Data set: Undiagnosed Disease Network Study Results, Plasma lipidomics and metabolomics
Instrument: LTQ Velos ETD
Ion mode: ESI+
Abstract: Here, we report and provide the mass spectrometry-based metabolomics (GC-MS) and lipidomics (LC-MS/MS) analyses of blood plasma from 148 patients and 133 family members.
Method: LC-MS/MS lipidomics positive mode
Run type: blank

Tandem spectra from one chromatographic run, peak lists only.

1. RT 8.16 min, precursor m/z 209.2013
206.0773 3
190.9865 100
182.0768 33
181.0248 14
177.1404 16
173.2001 2
167.0760 41
166.1064 5
165.1322 10
153.0180 13
151.0587 10
149.9675 8
148.9986 54
139.0090 31
137.1234 9
135.0226 9
125.1288 3
100.1067 5
95.0711 2

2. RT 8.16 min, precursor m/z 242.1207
242.1207 100
201.0690 1
196.0789 1
171.1122 1
106.0647 2
98.9751 1

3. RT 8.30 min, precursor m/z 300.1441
283.1629 89
282.2488 100
272.2992 32
268.2751 9
265.7082 3
264.2973 6
258.2644 6
256.7796 3
255.0541 5
254.0901 22
250.0998 2
244.2374 3
243.2103 3
240.1994 19
225.1919 7
213.2446 4
211.2595 8
200.0638 12
197.1586 6
181.2288 3
172.0724 3
168.1366 4
156.1035 3
141.1259 3
129.0041 4
123.0886 3
114.0884 3
99.9887 3

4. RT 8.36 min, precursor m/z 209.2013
192.1418 4
191.0224 100
182.1707 51
181.2010 6
177.1298 15
172.9922 11
168.1359 3
166.8781 74
165.1958 3
163.1997 8
153.1651 13
150.0602 3
149.0512 90
147.0181 4
145.0944 4
139.0986 22
126.0576 8
123.0904 6
121.1323 7
111.0584 4
100.1118 35

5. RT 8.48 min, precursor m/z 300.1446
283.2473 98
282.2441 100
269.2761 11
268.1429 6
265.1735 11
259.1093 10
254.3088 18
242.9878 8
242.2124 4
241.0957 21
239.0319 7
238.3031 7
215.1257 8
212.1425 8
210.0225 6
207.1658 14
201.0667 6
200.0269 10
197.0885 4
190.1719 4
185.2088 4
156.0389 4
147.9557 5
122.1265 5
112.8889 6
110.1027 5
96.1152 6
75.0191 4

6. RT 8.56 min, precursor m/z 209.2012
192.0861 4
191.0190 100
182.2091 32
176.8981 7
173.0671 5
167.0409 52
166.1449 5
163.1321 5
153.1297 12
152.1268 7
151.0213 3
149.0538 75
139.0999 14
121.0486 6
112.9768 8
108.0314 2

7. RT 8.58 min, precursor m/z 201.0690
183.9485 23
183.2123 39
171.7929 17
159.8931 100
157.1638 10
143.1309 11
142.0823 7
131.0835 9

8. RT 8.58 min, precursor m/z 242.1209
242.1207 100
171.1131 1
106.0648 1

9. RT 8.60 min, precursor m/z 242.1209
225.1527 69
224.1574 100
223.1449 53
217.9460 18
214.2737 31
212.0992 8
210.0758 23
209.1939 5
206.1877 5
204.9676 22
201.0951 12
199.1941 49
196.0746 17
194.0710 7
183.0760 9
168.8256 24
167.2114 37
166.1100 5
165.1381 3
153.1094 14
151.0873 14
148.0988 13
135.0638 5
129.1133 6
125.9869 8
112.1149 8
107.0877 8
81.0253 9

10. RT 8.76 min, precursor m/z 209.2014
191.0799 100
189.7959 4
182.1944 25
181.1671 3
167.0151 39
166.0090 2
163.1813 7
152.8105 6
148.9718 83
147.1095 2
139.1008 22
135.0945 4
123.0033 3
121.0768 5
113.0206 4
100.0755 6
95.1121 3
82.9634 2

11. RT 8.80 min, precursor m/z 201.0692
183.8393 15
183.1146 89
173.0836 13
171.1375 5
160.0187 100
159.0621 25
157.9491 17
155.0361 7
141.1346 43
131.0639 5
127.1102 35
114.1036 30
113.0745 18
101.0956 7
100.0667 18
88.1171 62
57.0605 4

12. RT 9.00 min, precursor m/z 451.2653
434.2906 16
433.3153 100
431.0464 6
419.2939 7
417.3734 4
415.4905 7
410.0983 28
409.4794 8
405.2913 8
393.1306 7
392.0689 5
391.2109 26
387.2129 5
365.9781 7
364.2513 5
363.3911 13
352.4338 4
333.2973 6
321.2469 5
317.2029 5
307.1950 5
267.2703 4
259.0852 5
232.9445 4
225.2516 4
220.9841 7
163.0932 4
137.0897 6

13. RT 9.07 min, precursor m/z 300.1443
283.1815 90
282.1679 100
272.2996 14
270.9088 4
268.1297 12
267.1271 3
265.2550 3
258.2182 15
257.2780 3
254.2842 16
253.0287 4
241.9502 3
240.9430 11
240.1190 22
226.2347 5
222.1555 5
215.9861 14
215.2502 8
213.1181 3
212.1830 8
184.1624 5
153.0632 3
143.8429 7
122.9251 3
118.9469 5
102.9600 4
88.0394 5
87.1069 4

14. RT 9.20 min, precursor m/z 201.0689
183.0380 64
173.1023 22
159.9073 73
142.0405 20
141.0098 42
131.1592 4
128.0640 10
114.9948 14
114.0209 11
88.1255 100

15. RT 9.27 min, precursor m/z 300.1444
283.0849 92
282.1175 100
272.1792 30
257.9504 6
254.1970 5
250.1012 9
242.9554 5
242.1066 5
241.0470 18
240.0036 45
230.1779 5
226.2263 5
216.0933 5
215.1935 7
213.0221 7
202.0458 7
200.2308 8
199.2533 12
198.1396 4
194.1117 5
186.1078 4
170.0145 7
168.0970 6
163.0525 4
155.0939 8
154.1813 5
127.0668 7
111.0886 10

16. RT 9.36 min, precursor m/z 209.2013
191.0593 100
181.1788 5
178.9804 6
177.1986 7
167.1249 19
153.1018 3
152.0342 7
151.0806 3
149.9090 4
149.0198 49
135.0258 8
113.1312 2

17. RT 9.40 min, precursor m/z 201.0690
193.0200 4
184.1368 6
183.1780 21
182.1541 16
180.1030 4
171.9905 4
167.1516 17
165.1036 4
159.9614 100
159.1432 16
158.0861 25
155.0048 8
141.0204 29
131.0196 4
126.0351 2
114.0498 21
84.9434 7

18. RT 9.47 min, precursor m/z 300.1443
283.0993 91
282.1505 100
272.1878 15
269.8722 4
268.2576 8
265.0349 8
264.1994 3
255.2577 5
254.0466 3
241.0507 9
240.0959 13
226.2057 4
218.1724 5
214.8755 3
213.1064 16
212.0467 5
208.0999 8
182.0112 2
180.0853 2
172.1444 6
166.0973 2
155.1874 3
143.9285 3

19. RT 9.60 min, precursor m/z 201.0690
184.0992 61
183.1913 58
181.2082 17
173.0187 26
172.1573 18
159.9131 100
158.9967 35
158.0327 24
155.1933 9
143.0505 16
142.0331 7
140.8748 70
139.8619 7
136.9858 6
87.0601 11

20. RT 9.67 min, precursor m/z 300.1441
283.0761 100
282.1433 84
280.9883 3
272.2471 14
265.3275 10
264.1737 5
256.2149 11
255.1525 2
241.1913 7
240.1673 25
239.0968 3
236.2601 9
226.1960 7
223.8894 3
219.1667 4
214.9662 6
207.7830 4
198.2401 3
192.1337 7
186.1455 5
172.0399 2
159.0427 4
141.1388 4
127.0854 4
124.9941 5
114.0847 4
89.9548 7
88.0731 4

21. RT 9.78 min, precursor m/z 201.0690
183.1217 59
177.9446 6
173.1345 32
171.9051 13
169.1237 9
160.0305 100
158.9520 21
157.1111 9
142.0886 42
140.9219 42
129.0213 21
114.0457 36
113.1433 16

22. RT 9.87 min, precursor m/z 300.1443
283.2329 100
282.3046 100
268.1011 8
265.2347 10
259.0006 5
258.2043 5
255.3036 9
254.1558 9
243.9999 7
241.1034 11
240.2824 11
230.2109 11
228.1909 4
224.0066 3
223.2227 4
221.8398 3
215.0609 3
213.2162 3
186.1604 10
172.0411 8
168.7922 5
159.0833 5
154.0360 5
152.1904 7
116.0891 4
113.1322 4
111.0340 5
102.0284 3

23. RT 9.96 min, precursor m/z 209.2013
192.0985 4
190.9910 100
183.0403 4
182.1171 52
177.1651 4
173.0546 2
167.0799 56
164.9344 4
163.0664 5
153.1133 13
152.0081 4
151.0390 5
149.0034 99
145.0403 2
138.9796 26
135.0251 4
120.9067 3
111.0285 3
108.9990 3
105.0214 4
103.0446 6
98.9968 3
95.0818 10

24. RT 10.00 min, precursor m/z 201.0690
183.1417 38
177.9519 5
173.1813 11
166.9547 5
165.0317 7
159.8159 61
158.0659 13
157.0923 19
155.0277 9
142.0241 39
141.0013 35
140.0058 6
126.0409 10
116.9500 9
115.0269 4
114.1296 9
100.0821 22
99.0162 8
88.0920 100

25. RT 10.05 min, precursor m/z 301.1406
301.1393 9
285.9932 7
284.1698 4
283.2418 69
282.2530 20
269.0846 11
259.1546 26
255.2268 6
245.1865 9
242.2151 7
241.1800 22
240.2881 100
237.0140 8
229.1558 2
227.0257 6
219.1069 4
213.0566 9
205.2216 6
203.0594 5
200.9476 11
199.2550 4
189.0133 8
186.7815 4
163.2054 2
161.8717 5
136.8774 3
130.9997 5
96.9990 2

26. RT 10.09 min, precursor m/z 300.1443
283.2379 100
282.1908 70
271.9345 3
268.2605 4
265.2686 2
257.9821 9
250.0315 4
244.2271 7
241.1716 14
240.0468 18
238.2124 8
237.2129 8
230.2350 5
228.2120 5
225.1703 3
215.1637 10
213.0605 9
212.1953 10
200.0774 14
198.9929 6
186.1567 3
182.2353 3
179.7845 3
168.1276 4
156.0103 3
111.0980 2

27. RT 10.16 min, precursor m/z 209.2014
192.0961 7
191.0163 73
182.2050 25
179.1531 11
177.0427 8
166.9854 59
163.1232 2
153.1622 3
152.1591 10
151.1318 18
148.9778 100
138.9976 19
135.1335 4
132.0624 6
126.1499 2
121.0648 5
110.0956 4
107.0611 2

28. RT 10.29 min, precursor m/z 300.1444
283.2307 89
282.2034 100
268.2851 18
265.2545 7
264.3257 5
259.0518 9
258.3075 7
256.0496 4
255.0178 5
254.3160 11
247.2604 9
241.0716 14
240.1045 29
238.0347 4
229.9976 5
225.1117 9
223.0908 11
217.0293 6
213.0576 6
198.2556 9
187.8929 5
182.1195 7
171.0684 5
167.9119 4
139.9894 6
123.1049 9
114.0356 6
113.0076 5

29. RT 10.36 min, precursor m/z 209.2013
191.9674 4
191.0000 73
190.1725 12
172.9861 3
167.1131 44
153.0958 4
152.0765 7
151.1287 6
149.9065 16
149.0139 100
139.0182 15
137.1278 5
135.0245 8
125.9018 3
124.0096 3
123.0497 4
113.0511 7
110.0362 2
100.1263 7
57.0704 3

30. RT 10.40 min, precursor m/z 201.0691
184.1520 23
183.1295 88
177.9352 12
172.9721 11
171.9198 3
169.1410 5
159.9888 100
159.0951 50
155.0541 21
142.0608 4
126.9788 7
101.0064 20

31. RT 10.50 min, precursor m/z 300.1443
283.2149 100
282.2594 82
272.2342 5
268.2930 9
265.3112 7
264.0057 6
257.2028 4
247.2377 5
241.2401 26
240.2502 39
237.1741 3
224.1603 2
221.2757 4
200.2567 4
199.1794 5
195.0309 12
188.1709 4
183.2232 8
174.1175 3
171.8445 3
151.1447 6
138.9090 8
138.1468 2
136.0903 6
127.1683 3
99.0076 5
88.0690 5
82.0731 2

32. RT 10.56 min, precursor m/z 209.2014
191.0527 100
177.2305 4
173.1726 2
167.1032 30
163.1609 12
153.1079 4
151.0331 5
148.9776 99
139.1730 26
126.0553 3
124.1532 7
113.1111 4
109.0435 3
100.0561 7
99.0794 2
98.0030 5
85.0580 3

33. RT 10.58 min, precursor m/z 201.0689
184.0438 17
183.2128 93
173.0360 30
169.0995 23
165.0682 5
161.1090 13
159.9218 91
159.0061 100
154.9955 9
141.9073 21
141.0253 32
89.9064 14

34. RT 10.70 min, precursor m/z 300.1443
286.3466 2
283.2249 100
282.1712 82
277.3340 5
272.2837 10
268.2232 9
266.1301 3
257.9918 10
253.1512 2
242.0617 2
240.9861 6
240.2480 7
238.1484 3
211.1222 2
208.1971 2
198.2076 2
197.0179 4
187.0517 2
172.1647 5
122.8511 3
116.1080 2
114.0874 6
99.0614 4

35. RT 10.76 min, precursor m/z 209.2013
201.1727 2
191.9793 9
190.9876 100
182.0071 26
173.0687 3
166.9861 25
166.1654 3
163.1341 9
153.1519 5
148.9519 71
147.0111 3
139.0391 19
136.1498 5
125.0212 6
124.0969 3
122.1031 6
100.1223 8
97.0931 3

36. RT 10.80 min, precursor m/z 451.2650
434.2946 15
433.2183 100
428.1923 4
423.2331 4
419.2997 10
416.2630 6
415.3918 14
410.0514 36
393.1757 12
390.9883 16
387.0488 8
379.2283 5
377.1728 4
369.1548 6
365.9032 8
363.2108 7
361.7014 5
353.1878 4
337.2840 4
301.2252 9
283.1870 13
276.1755 4
268.2639 6
267.2179 6
263.2127 4
193.2396 4
151.0895 6
137.0461 6

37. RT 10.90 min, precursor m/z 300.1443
283.1781 100
282.1273 89
271.2188 4
269.3182 2
268.2307 13
258.1717 7
257.1587 4
256.2668 4
254.1874 7
242.0982 12
241.1606 19
240.2207 41
229.2269 9
226.1093 3
212.0981 8
204.1689 3
200.0332 10
195.0868 10
186.1588 3
174.1422 8
170.0553 9
155.1636 2
151.0233 8
122.0149 3
115.0250 3
97.0823 5
86.0354 6
83.0762 11

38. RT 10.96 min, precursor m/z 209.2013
191.1037 100
182.2304 13
177.0907 9
167.0032 39
165.1191 3
163.1541 10
153.0185 10
150.9777 14
150.0602 12
148.9225 65
139.0954 22
135.0588 18
125.0472 4
124.0148 3
121.1033 4
111.0872 2
109.1451 6
103.0218 2
100.1051 3
95.0450 11
83.0938 3

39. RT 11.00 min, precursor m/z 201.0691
184.2132 4
183.1049 28
182.2054 4
169.0223 26
160.0263 90
157.9276 13
156.0996 23
155.0886 19
145.1122 3
142.0169 29
141.0881 15
131.0087 3
129.9668 11
127.0905 8
114.0450 14
112.9713 19
97.0350 8
88.1094 100

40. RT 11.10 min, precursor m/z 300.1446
283.1773 100
282.1055 85
258.2339 10
243.0828 3
240.8978 9
240.1458 15
227.1127 2
226.1529 7
218.1317 2
213.2629 6
212.1650 4
211.1457 3
209.8095 4
199.9659 4
199.0560 3
186.2385 10
179.1310 6
167.9335 5
159.0539 3
137.1817 3
135.1545 3
127.0059 5
117.0461 4
113.0191 4
107.9305 3
106.0269 4

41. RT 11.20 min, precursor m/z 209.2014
192.0651 3
191.1391 100
182.0827 14
181.0317 2
173.0913 7
167.0222 35
165.0826 6
152.0757 5
150.9355 5
149.0618 37
138.9507 21
136.0251 2
135.1118 3
125.0552 2
123.0947 4
122.0905 4
121.1027 4
112.9880 3
112.0064 2
111.0767 3
101.1061 6
83.0811 2

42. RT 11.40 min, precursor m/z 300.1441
291.1845 6
284.1908 4
283.1246 100
282.1404 92
281.0311 5
272.0622 15
268.3335 8
265.1337 15
264.2999 7
258.0033 10
255.9611 6
255.0776 10
254.0557 12
244.7677 5
242.0356 11
241.1858 9
240.1834 24
237.1896 8
226.1470 23
221.0975 5
213.1230 8
212.1802 6
165.0192 6
159.1043 8
136.9781 5
114.0592 6
109.9480 6
98.9428 11

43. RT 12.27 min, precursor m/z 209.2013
192.0483 3
191.0494 100
181.1111 11
177.0417 5
173.0708 4
166.8949 39
163.0145 3
152.0559 6
151.1763 4
149.0594 66
139.0689 20
137.0514 4
121.0102 2
100.0242 7
85.1061 2

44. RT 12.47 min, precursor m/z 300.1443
291.3104 14
283.1037 100
282.1683 91
272.0110 5
270.8917 8
268.2318 8
265.2268 9
264.2616 11
258.9621 6
258.0373 5
254.1673 8
241.0085 9
240.1664 10
239.2980 7
238.2397 5
226.2380 15
214.9429 5
211.1362 5
207.2202 5
200.1630 5
198.2321 6
182.1932 6
171.1758 5
154.0334 7
150.1922 5
141.0768 5
140.1092 19
113.0927 5

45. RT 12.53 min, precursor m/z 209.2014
191.9763 8
191.0374 100
182.1648 32
181.2015 9
166.9623 36
164.9295 2
163.0816 3
153.1577 4
150.9840 9
149.9911 3
148.9817 95
139.0216 29
135.0420 3
133.0143 6
107.0858 4
59.0632 3

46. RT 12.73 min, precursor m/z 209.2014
191.1358 100
190.0651 2
182.1915 19
166.9273 45
149.0793 84
139.0724 17
138.1182 3
137.0526 6
135.1109 3
123.8741 2
117.0256 4
110.1234 3
109.0180 3

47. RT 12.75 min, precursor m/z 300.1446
297.1111 5
283.2232 68
282.3153 100
268.2534 4
265.1953 7
264.1158 7
259.2036 4
257.2843 7
243.0968 4
241.0954 22
240.1688 17
239.2886 4
238.1237 3
236.1770 2
217.1913 2
210.2231 5
186.0950 4
181.0097 5
176.1711 2
168.1765 6
166.8438 3
118.1165 3
117.0285 5
102.0208 3
98.1244 6

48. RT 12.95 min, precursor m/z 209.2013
191.9468 11
191.0277 100
182.1610 48
181.1139 4
177.1269 6
166.9953 59
163.1410 9
153.0511 12
151.0577 5
150.1265 3
148.9496 62
139.0895 8
135.1018 11
123.0476 2
97.0782 4

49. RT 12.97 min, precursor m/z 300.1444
288.2467 3
283.2552 96
282.2185 100
270.1880 8
268.1572 16
265.2041 12
264.1475 16
258.2410 5
257.0098 5
255.2290 9
254.1156 17
252.2583 8
243.2524 3
242.0675 5
226.0943 21
223.0418 7
216.1107 7
215.0034 3
213.1881 10
210.0924 4
197.0394 5
186.0947 8
177.0561 5
172.0910 3
170.1792 6
162.1657 5
127.0682 4
123.8826 4

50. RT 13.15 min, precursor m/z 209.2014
192.0998 11
190.9679 100
182.1618 45
181.0974 4
177.0682 8
167.0168 53
163.0858 9
151.0425 10
148.9390 59
139.1334 18
135.0772 3
121.1087 8
100.0230 3
83.0671 2
55.0589 2

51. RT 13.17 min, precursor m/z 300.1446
283.1969 69
282.2468 100
269.7469 3
266.1732 6
264.2886 8
258.1476 15
247.2394 8
244.1865 3
243.1189 3
241.0848 20
240.1649 17
239.0562 4
236.9601 4
230.9363 4
227.1038 2
223.0962 5
219.2437 3
213.2069 2
208.1920 3
200.1995 6
183.0708 7
172.1467 4
168.0567 8
153.1615 7
138.0976 3
125.0722 4
117.9408 10
114.0754 7
